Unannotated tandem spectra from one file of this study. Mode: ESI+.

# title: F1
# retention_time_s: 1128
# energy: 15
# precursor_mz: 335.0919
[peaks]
[268.051, 6]
[275.059, 54]
[293.070, 47]
[294.030, 100]
[312.040, 23]
[335.092, 4]
$$$$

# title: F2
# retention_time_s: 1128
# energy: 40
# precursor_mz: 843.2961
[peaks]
[189.080, 7]
[205.075, 6]
[243.127, 9]
[251.096, 5]
[269.106, 55]
[287.117, 100]
[305.127, 8]
[339.112, 9]
[445.138, 6]
$$$$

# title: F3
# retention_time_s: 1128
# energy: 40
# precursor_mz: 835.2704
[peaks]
[215.075, 4]
[217.090, 6]
[233.085, 29]
[235.101, 45]
[251.096, 7]
[253.111, 10]
[261.080, 28]
[270.085, 4]
[279.091, 100]
[297.101, 37]
[303.090, 4]
[483.205, 15]
$$$$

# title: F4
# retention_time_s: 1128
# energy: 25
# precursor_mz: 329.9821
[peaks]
[121.027, 1]
[135.116, 1]
[210.968, 2]
[237.908, 3]
[265.903, 2]
[267.981, 5]
[284.984, 2]
[285.992, 29]
[286.995, 2]
[304.003, 29]
[305.006, 2]
[307.938, 1]
[329.982, 100]
$$$$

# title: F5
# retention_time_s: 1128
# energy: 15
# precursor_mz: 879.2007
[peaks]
[291.031, 80]
[309.042, 13]
[449.053, 12]
[467.064, 41]
[527.136, 100]
$$$$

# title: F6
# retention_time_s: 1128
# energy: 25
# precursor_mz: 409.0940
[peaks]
[233.116, 10]
[256.014, 14]
[257.994, 9]
[276.004, 9]
[309.054, 17]
[322.062, 11]
[324.077, 55]
[353.044, 16]
[368.067, 100]
[371.054, 7]
[386.078, 48]
$$$$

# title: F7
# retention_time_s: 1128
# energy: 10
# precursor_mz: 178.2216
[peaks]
[72.961, 34]
[88.022, 21]
[90.971, 41]
[92.013, 8]
[93.994, 6]
[114.037, 31]
[134.961, 27]
[134.984, 4]
[136.925, 31]
[136.960, 9]
[137.964, 78]
[154.936, 69]
[154.971, 19]
[155.975, 100]
[159.957, 23]
[160.120, 6]
[167.064, 8]
[172.952, 37]
[176.054, 8]
$$$$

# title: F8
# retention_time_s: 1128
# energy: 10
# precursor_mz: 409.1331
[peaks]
[159.117, 14]
[205.122, 10]
[210.054, 4]
[219.059, 12]
[224.096, 7]
[233.101, 43]
[233.115, 6]
[303.107, 13]
[312.112, 100]
[313.115, 5]
[321.117, 98]
[322.120, 6]
[327.143, 6]
[357.101, 5]
[363.144, 13]
[391.121, 11]
[391.144, 8]
[400.128, 70]
[401.131, 7]
$$$$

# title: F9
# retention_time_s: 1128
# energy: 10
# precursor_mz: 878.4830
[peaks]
[330.199, 3]
[387.220, 11]
[388.224, 2]
[500.305, 2]
[614.348, 2]
[818.951, 3]
[819.455, 2]
[878.482, 100]
$$$$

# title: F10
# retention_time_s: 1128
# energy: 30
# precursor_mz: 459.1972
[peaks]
[61.039, 100]
[62.060, 6]
[141.018, 9]
[147.080, 15]
[159.116, 99]
[160.120, 10]
[163.075, 9]
[187.111, 7]
[205.122, 69]
[206.126, 8]
[212.095, 6]
[237.079, 9]
[238.074, 5]
[243.014, 5]
[243.030, 6]
[255.090, 30]
[256.085, 33]
[261.041, 5]
[273.100, 5]
[274.096, 23]
[279.089, 6]
[283.070, 26]
[301.072, 43]
[302.075, 5]
[442.190, 5]
$$$$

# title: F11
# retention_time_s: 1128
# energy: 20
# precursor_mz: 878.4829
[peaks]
[70.060, 8]
[86.092, 6]
[155.077, 8]
[183.145, 20]
[211.140, 19]
[240.167, 13]
[268.162, 36]
[313.147, 9]
[330.199, 66]
[331.158, 12]
[331.202, 9]
[369.210, 6]
[381.246, 6]
[387.221, 100]
[388.224, 13]
[444.242, 10]
[500.305, 21]
[614.349, 21]
[628.832, 5]
[685.373, 6]
[713.884, 11]
[714.386, 6]
[762.411, 7]
[804.956, 7]
[818.954, 12]
[819.455, 9]
[869.974, 5]
[878.483, 15]
$$$$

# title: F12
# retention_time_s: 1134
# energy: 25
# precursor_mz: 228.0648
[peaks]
[84.959, 32]
[86.096, 6]
[91.955, 8]
[98.986, 7]
[101.985, 5]
[102.970, 12]
[114.066, 12]
[114.971, 30]
[116.996, 12]
[119.975, 41]
[119.996, 6]
[120.980, 8]
[135.007, 17]
[144.992, 35]
[145.954, 5]
[163.002, 100]
[163.940, 44]
[163.965, 25]
[164.999, 7]
[181.013, 13]
[181.951, 41]
[183.117, 11]
[183.981, 6]
[186.956, 9]
[186.980, 8]
[199.112, 17]
[204.023, 5]
[224.023, 8]
$$$$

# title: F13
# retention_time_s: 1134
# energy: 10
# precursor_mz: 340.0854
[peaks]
[260.128, 12]
[299.058, 9]
[299.091, 1]
[340.085, 100]
$$$$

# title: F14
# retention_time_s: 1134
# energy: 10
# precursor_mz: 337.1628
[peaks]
[63.962, 1]
[101.057, 2]
[109.105, 2]
[130.957, 2]
[158.983, 2]
[172.102, 2]
[184.123, 2]
[221.116, 2]
[299.057, 2]
[301.057, 2]
[309.353, 1]
[318.883, 2]
[319.153, 3]
[331.917, 2]
[337.162, 100]
$$$$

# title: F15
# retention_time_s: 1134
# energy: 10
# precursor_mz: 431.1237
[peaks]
[74.065, 1]
[76.900, 1]
[132.122, 2]
[178.226, 1]
[276.775, 2]
[325.097, 3]
[385.117, 8]
[390.123, 3]
[403.129, 24]
[408.061, 2]
[416.354, 2]
[421.138, 2]
[431.123, 100]
$$$$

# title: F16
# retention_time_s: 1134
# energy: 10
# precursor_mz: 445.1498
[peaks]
[110.973, 1]
[171.018, 2]
[196.950, 1]
[247.214, 1]
[252.131, 5]
[254.161, 2]
[269.068, 3]
[270.980, 1]
[293.030, 2]
[325.095, 2]
[343.105, 3]
[346.410, 2]
[365.069, 6]
[383.079, 3]
[385.117, 13]
[403.128, 14]
[404.088, 20]
[429.088, 3]
[445.149, 100]
$$$$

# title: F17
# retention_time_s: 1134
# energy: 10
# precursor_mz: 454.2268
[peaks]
[53.930, 1]
[56.021, 3]
[59.032, 1]
[67.052, 2]
[115.962, 3]
[136.017, 2]
[146.060, 8]
[179.951, 3]
[208.904, 3]
[227.825, 3]
[278.176, 3]
[308.183, 3]
[309.182, 4]
[315.196, 4]
[333.208, 3]
[391.331, 1]
[413.113, 5]
[438.271, 3]
[454.227, 100]
$$$$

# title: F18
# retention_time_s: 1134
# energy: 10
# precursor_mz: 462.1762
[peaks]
[178.232, 2]
[203.069, 3]
[233.008, 2]
[267.137, 5]
[268.141, 1]
[285.149, 1]
[286.151, 1]
[293.029, 8]
[372.133, 3]
[379.102, 2]
[402.143, 7]
[420.118, 2]
[420.153, 14]
[421.117, 3]
[421.156, 2]
[422.111, 2]
[462.176, 100]
$$$$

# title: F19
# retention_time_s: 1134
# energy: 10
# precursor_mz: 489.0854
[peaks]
[178.228, 10]
[321.159, 3]
[358.144, 3]
[367.105, 4]
[368.067, 6]
[378.948, 3]
[386.076, 7]
[409.128, 13]
[429.052, 27]
[447.064, 80]
[448.022, 6]
[465.075, 9]
[466.034, 20]
[471.150, 4]
[484.048, 4]
[489.085, 100]
$$$$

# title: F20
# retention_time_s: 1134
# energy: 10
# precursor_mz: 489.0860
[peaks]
[51.042, 5]
[75.933, 5]
[153.804, 5]
[155.848, 5]
[207.100, 4]
[242.114, 4]
[256.859, 5]
[267.058, 3]
[271.070, 5]
[287.329, 5]
[287.877, 5]
[326.736, 5]
[337.276, 5]
[341.767, 4]
[344.740, 5]
[368.069, 13]
[386.076, 7]
[386.153, 4]
[409.128, 9]
[429.053, 24]
[447.063, 82]
[448.024, 7]
[465.076, 11]
[466.033, 17]
[484.042, 8]
[489.085, 100]
$$$$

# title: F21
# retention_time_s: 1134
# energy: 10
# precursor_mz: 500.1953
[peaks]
[53.965, 2]
[59.061, 1]
[116.072, 2]
[121.041, 3]
[122.027, 6]
[158.070, 2]
[217.874, 2]
[361.165, 17]
[379.174, 9]
[380.000, 2]
[380.029, 2]
[389.471, 2]
[389.821, 1]
[400.178, 2]
[435.018, 2]
[482.182, 5]
[486.270, 3]
[500.194, 100]
$$$$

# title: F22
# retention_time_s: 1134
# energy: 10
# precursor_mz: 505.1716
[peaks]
[293.138, 5]
[294.143, 11]
[445.138, 100]
[463.148, 16]
[464.111, 36]
[505.172, 15]
$$$$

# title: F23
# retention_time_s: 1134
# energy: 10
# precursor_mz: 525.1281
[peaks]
[99.099, 2]
[129.157, 1]
[136.819, 1]
[161.825, 1]
[183.819, 1]
[271.138, 1]
[349.096, 5]
[361.124, 1]
[367.106, 13]
[388.945, 1]
[409.020, 1]
[415.842, 1]
[427.692, 1]
[447.720, 1]
[461.864, 1]
[486.709, 2]
[525.128, 100]
$$$$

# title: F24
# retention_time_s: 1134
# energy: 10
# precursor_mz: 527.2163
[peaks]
[65.045, 2]
[125.069, 2]
[151.009, 2]
[164.097, 2]
[175.867, 1]
[225.114, 2]
[247.015, 2]
[283.085, 4]
[297.900, 2]
[445.025, 3]
[456.728, 1]
[527.215, 100]
$$$$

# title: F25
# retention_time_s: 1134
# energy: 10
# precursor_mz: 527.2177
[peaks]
[111.007, 4]
[132.895, 2]
[263.225, 4]
[375.213, 4]
[430.042, 4]
[463.034, 5]
[477.067, 4]
[527.216, 100]
$$$$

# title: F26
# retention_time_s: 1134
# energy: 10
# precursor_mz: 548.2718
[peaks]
[51.002, 2]
[68.946, 1]
[89.060, 2]
[129.066, 3]
[131.965, 2]
[154.997, 2]
[174.972, 3]
[178.228, 4]
[231.010, 2]
[262.091, 2]
[490.137, 2]
[542.817, 2]
[548.272, 100]
$$$$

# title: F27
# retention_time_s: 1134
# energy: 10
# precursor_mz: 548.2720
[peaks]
[139.986, 3]
[150.958, 2]
[155.005, 3]
[211.776, 3]
[214.151, 3]
[222.788, 2]
[305.059, 3]
[347.660, 3]
[402.966, 3]
[475.847, 3]
[511.149, 3]
[548.271, 100]
$$$$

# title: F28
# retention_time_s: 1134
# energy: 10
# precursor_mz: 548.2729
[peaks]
[50.991, 3]
[144.036, 4]
[178.226, 12]
[216.966, 4]
[222.175, 4]
[294.212, 2]
[336.325, 4]
[338.097, 4]
[382.373, 4]
[394.806, 3]
[415.161, 3]
[468.828, 4]
[470.510, 4]
[519.569, 3]
[548.271, 100]
$$$$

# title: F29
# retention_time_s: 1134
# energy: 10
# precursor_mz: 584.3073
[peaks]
[143.126, 3]
[214.807, 2]
[334.122, 2]
[394.321, 2]
[408.275, 5]
[426.769, 2]
[430.416, 3]
[458.704, 3]
[584.307, 100]
$$$$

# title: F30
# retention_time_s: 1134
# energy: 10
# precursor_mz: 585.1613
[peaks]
[368.071, 6]
[435.294, 4]
[525.129, 100]
[526.133, 5]
[543.140, 5]
[544.103, 12]
[585.158, 6]
$$$$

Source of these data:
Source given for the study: Homo sapiens
Title: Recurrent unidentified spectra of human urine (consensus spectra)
